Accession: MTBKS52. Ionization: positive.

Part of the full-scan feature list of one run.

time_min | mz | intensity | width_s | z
0.89 | 113.002 | 1.7e1 | 3 | -
0.92 | 134.049 | 8.4e1 | 4 | -
0.93 | 265.028 | 8.2e1 | 3 | -
0.93 | 115.043 | 4.8e1 | 5 | -
0.93 | 109.031 | 4.3e1 | 3 | -
0.93 | 525.673 | 3.6e1 | 2 | -
0.93 | 133.062 | 2.8e1 | 7 | -
0.94 | 396.049 | 4.6e1 | 5 | -
0.95 | 1201.257 | 9.7e1 | 3 | -
0.96 | 501.042 | 5.7e1 | 5 | -
0.97 | 607.087 | 2.8e1 | 4 | -
0.98 | 143.038 | 3.2e1 | 4 | -
0.99 | 519.017 | 5.1e1 | 5 | -
0.99 | 585.095 | 4.5e1 | 5 | -
1.00 | 244.994 | 7.1e1 | 5 | -
1.00 | 102.059 | 2.3e1 | 4 | -
1.01 | 227.023 | 5.6e1 | 4 | -
1.02 | 310.812 | 1.1e1 | 5 | -
1.02 | 279.046 | 3.2e1 | 5 | -
1.03 | 189.036 | 1.4e1 | 4 | -
1.04 | 134.050 | 3.0e1 | 8 | -
1.04 | 738.142 | 2.1e1 | 4 | -
1.05 | 147.075 | 2.9e1 | 6 | -
1.05 | 476.164 | 2.3e1 | 3 | -
1.06 | 501.020 | 2.2e1 | 3 | -
1.06 | 145.057 | 1.7e1 | 2 | -
1.07 | 397.027 | 1.3e1 | 5 | -
1.07 | 325.100 | 1.0e1 | 4 | -
1.07 | 105.111 | 1.6e1 | 3 | -
1.08 | 231.002 | 2.9e1 | 5 | -
1.09 | 128.952 | 1.4e1 | 4 | -
1.10 | 113.960 | 1.1e1 | 3 | -
1.12 | 464.050 | 7.5e0 | 4 | -
1.13 | 145.062 | 9.6e0 | 7 | -
1.13 | 346.997 | 6.0e0 | 5 | -
1.15 | 495.012 | 2.3e1 | 7 | -
1.16 | 157.015 | 3.1e1 | 5 | -
1.16 | 149.059 | 1.6e1 | 4 | -
1.18 | 102.056 | 1.9e1 | 6 | -
1.18 | 427.025 | 9.1e0 | 4 | -
1.18 | 125.036 | 3.1e0 | 4 | -
1.18 | 163.096 | 1.4e1 | 4 | -
1.19 | 421.053 | 5.1e0 | 4 | -
1.20 | 121.062 | 5.1e0 | 4 | -
1.21 | 129.026 | 3.2e1 | 4 | -
1.22 | 276.122 | 6.0e1 | 3 | -
1.22 | 143.033 | 1.5e1 | 3 | -
1.22 | 138.056 | 1.3e1 | 5 | -
1.22 | 110.011 | 8.1e0 | 4 | -
1.23 | 325.056 | 5.2e1 | 3 | -
1.23 | 265.012 | 1.4e1 | 5 | -
1.23 | 363.006 | 7.1e1 | 4 | -
1.23 | 130.050 | 4.1e1 | 13 | -
1.23 | 109.025 | 6.1e0 | 6 | -
1.25 | 101.024 | 1.2e1 | 5 | -
1.25 | 239.945 | 4.4e0 | 3 | -
1.26 | 365.112 | 5.0e1 | 9 | -
1.26 | 149.065 | 9.2e0 | 7 | -
1.27 | 141.970 | 2.5e1 | 7 | -
1.27 | 431.957 | 6.1e0 | 4 | -
1.31 | 152.063 | 6.4e1 | 4 | -
1.31 | 101.028 | 2.8e1 | 4 | -
1.31 | 115.041 | 2.8e1 | 12 | -
1.32 | 136.068 | 7.5e1 | 3 | -
1.33 | 148.068 | 4.7e1 | 3 | -
1.33 | 230.991 | 2.7e1 | 4 | -
1.34 | 139.009 | 6.4e1 | 7 | -
1.35 | 129.020 | 5.3e1 | 10 | -
1.35 | 127.042 | 1.8e1 | 2 | -
1.35 | 396.047 | 1.5e1 | 3 | -
1.36 | 138.058 | 9.5e0 | 4 | -
1.38 | 182.088 | 1.7e1 | 6 | -
1.38 | 184.072 | 9.6e0 | 3 | -
1.40 | 134.043 | 1.9e1 | 4 | -
1.40 | 117.939 | 6.1e0 | 3 | -
1.41 | 130.056 | 3.2e1 | 5 | -
1.41 | 158.967 | 2.4e1 | 4 | -
1.41 | 102.050 | 1.1e1 | 6 | -
1.42 | 133.039 | 1.1e2 | 6 | -
1.42 | 151.064 | 1.4e1 | 3 | -
1.42 | 116.073 | 9.1e0 | 4 | -
1.42 | 320.156 | 8.3e0 | 3 | -
1.44 | 241.160 | 4.1e0 | 4 | -
1.45 | 348.080 | 8.1e1 | 4 | -
1.45 | 115.036 | 8.1e0 | 4 | -
1.46 | 382.078 | 1.7e1 | 7 | -
1.46 | 600.022 | 1.0e1 | 6 | -
1.47 | 134.043 | 8.4e0 | 5 | -
1.48 | 123.011 | 2.2e1 | 5 | -
1.49 | 449.979 | 9.3e1 | 3 | -
1.49 | 227.022 | 9.0e1 | 4 | -
1.49 | 113.025 | 8.9e1 | 4 | -
1.49 | 462.991 | 8.9e1 | 3 | -
1.49 | 125.027 | 7.1e1 | 5 | -
1.49 | 131.053 | 5.1e0 | 7 | -
1.50 | 187.028 | 1.7e1 | 4 | -
1.50 | 134.057 | 8.1e0 | 5 | -
1.50 | 321.998 | 7.1e0 | 6 | -
1.51 | 157.020 | 8.5e1 | 5 | -
1.51 | 485.052 | 2.2e1 | 4 | -
1.51 | 114.074 | 1.2e1 | 4 | -
1.51 | 683.920 | 1.2e1 | 4 | -
1.51 | 111.010 | 9.5e1 | 5 | -
1.52 | 544.126 | 3.1e1 | 4 | -
1.52 | 248.033 | 2.5e1 | 5 | -
1.52 | 396.015 | 1.5e1 | 4 | -
1.53 | 229.161 | 1.0e2 | 5 | -
1.53 | 131.053 | 5.1e0 | 7 | -
1.54 | 230.174 | 1.6e1 | 4 | -
1.55 | 128.954 | 2.0e1 | 3 | -
1.56 | 115.046 | 2.4e1 | 3 | -
1.56 | 166.081 | 2.3e1 | 6 | -
1.56 | 277.042 | 2.3e1 | 4 | -
1.56 | 360.142 | 1.2e1 | 3 | -
1.57 | 128.957 | 2.5e1 | 4 | -
1.57 | 121.064 | 1.6e1 | 4 | -
1.59 | 333.988 | 4.1e0 | 3 | -
1.60 | 124.060 | 1.4e1 | 4 | -
1.62 | 228.980 | 4.2e1 | 7 | -
1.62 | 152.065 | 1.3e1 | 6 | -
1.62 | 130.055 | 4.9e1 | 11 | -
1.62 | 148.066 | 2.2e1 | 5 | -
1.62 | 241.181 | 1.1e1 | 5 | -
1.63 | 186.958 | 1.1e1 | 3 | -
1.63 | 111.000 | 6.2e0 | 4 | -
1.64 | 113.965 | 2.6e1 | 6 | -
1.64 | 170.087 | 2.5e1 | 5 | -
1.64 | 124.052 | 2.1e1 | 5 | -
1.64 | 187.964 | 4.2e0 | 5 | -
1.66 | 143.964 | 1.9e1 | 9 | -
1.67 | 111.026 | 1.1e1 | 12 | -
1.68 | 115.969 | 6.1e0 | 4 | -
1.69 | 124.049 | 2.5e1 | 5 | -
1.69 | 149.957 | 6.5e0 | 4 | -
1.70 | 259.984 | 4.1e0 | 4 | -
1.71 | 128.958 | 3.1e1 | 3 | -
1.71 | 135.951 | 9.5e0 | 6 | -
1.73 | 205.044 | 6.1e0 | 4 | -
1.73 | 107.956 | 5.1e0 | 4 | -
1.74 | 155.014 | 5.1e0 | 5 | -
1.75 | 141.966 | 5.3e1 | 14 | -
1.75 | 145.963 | 1.9e1 | 3 | -
1.75 | 101.040 | 6.9e0 | 5 | -
1.76 | 163.100 | 1.2e1 | 6 | -
1.77 | 130.974 | 2.9e1 | 10 | -
1.77 | 121.063 | 1.4e1 | 3 | -
1.78 | 129.023 | 1.2e1 | 8 | -
1.78 | 375.998 | 3.0e0 | 5 | -
1.79 | 158.967 | 4.3e1 | 12 | -
1.79 | 148.060 | 1.7e1 | 3 | -
1.79 | 427.106 | 8.1e0 | 3 | -
1.80 | 130.053 | 9.2e1 | 3 | -
1.80 | 141.963 | 4.8e1 | 5 | -
1.81 | 385.085 | 4.4e1 | 4 | -
1.82 | 330.064 | 7.6e1 | 4 | -
1.83 | 277.079 | 1.9e1 | 3 | -
1.84 | 113.037 | 8.2e1 | 5 | -
1.84 | 594.187 | 8.1e0 | 5 | -
1.84 | 104.108 | 1.7e1 | 6 | -
1.85 | 172.955 | 6.4e0 | 3 | -
1.86 | 123.049 | 1.1e2 | 5 | -
1.86 | 137.078 | 2.6e1 | 4 | -
1.87 | 308.590 | 3.2e1 | 4 | -
1.88 | 130.056 | 1.1e2 | 5 | -
1.88 | 183.092 | 9.1e1 | 4 | -
1.88 | 666.087 | 8.6e1 | 3 | -
1.88 | 290.983 | 3.1e1 | 4 | -
1.88 | 177.049 | 9.1e0 | 4 | -
1.89 | 113.967 | 3.4e1 | 8 | -
1.89 | 290.132 | 2.3e1 | 4 | -
1.89 | 246.183 | 4.1e0 | 6 | -
1.90 | 170.049 | 8.1e1 | 5 | -
1.90 | 142.056 | 4.9e1 | 6 | -
1.91 | 152.061 | 2.5e1 | 3 | -
1.91 | 188.061 | 1.8e1 | 5 | -
1.91 | 139.034 | 1.0e1 | 4 | -
1.92 | 169.019 | 5.7e1 | 5 | -
1.92 | 129.031 | 6.1e0 | 5 | -
1.93 | 121.064 | 1.5e1 | 5 | -
1.94 | 138.091 | 7.1e0 | 4 | -
1.95 | 241.164 | 6.1e1 | 2 | -
1.95 | 260.164 | 4.7e1 | 3 | -
1.95 | 111.027 | 1.0e1 | 6 | -
1.95 | 102.089 | 4.9e0 | 5 | -
1.95 | 133.110 | 6.4e1 | 3 | -
1.95 | 349.076 | 5.9e1 | 5 | -
1.98 | 229.158 | 5.4e1 | 5 | -
1.98 | 130.970 | 3.4e1 | 11 | -
1.98 | 271.099 | 1.2e1 | 4 | -
1.99 | 141.966 | 4.0e1 | 6 | -
1.99 | 114.073 | 1.4e1 | 7 | -
1.99 | 145.941 | 7.1e0 | 5 | -
2.01 | 780.335 | 9.7e1 | 2 | -
2.01 | 116.072 | 3.1e1 | 6 | -
2.02 | 193.141 | 1.8e1 | 4 | -
2.02 | 428.058 | 7.1e0 | 4 | -
2.02 | 133.040 | 6.1e0 | 3 | -
2.04 | 538.129 | 6.1e0 | 6 | -
2.04 | 115.082 | 4.2e0 | 7 | -
2.06 | 185.037 | 4.1e0 | 5 | -
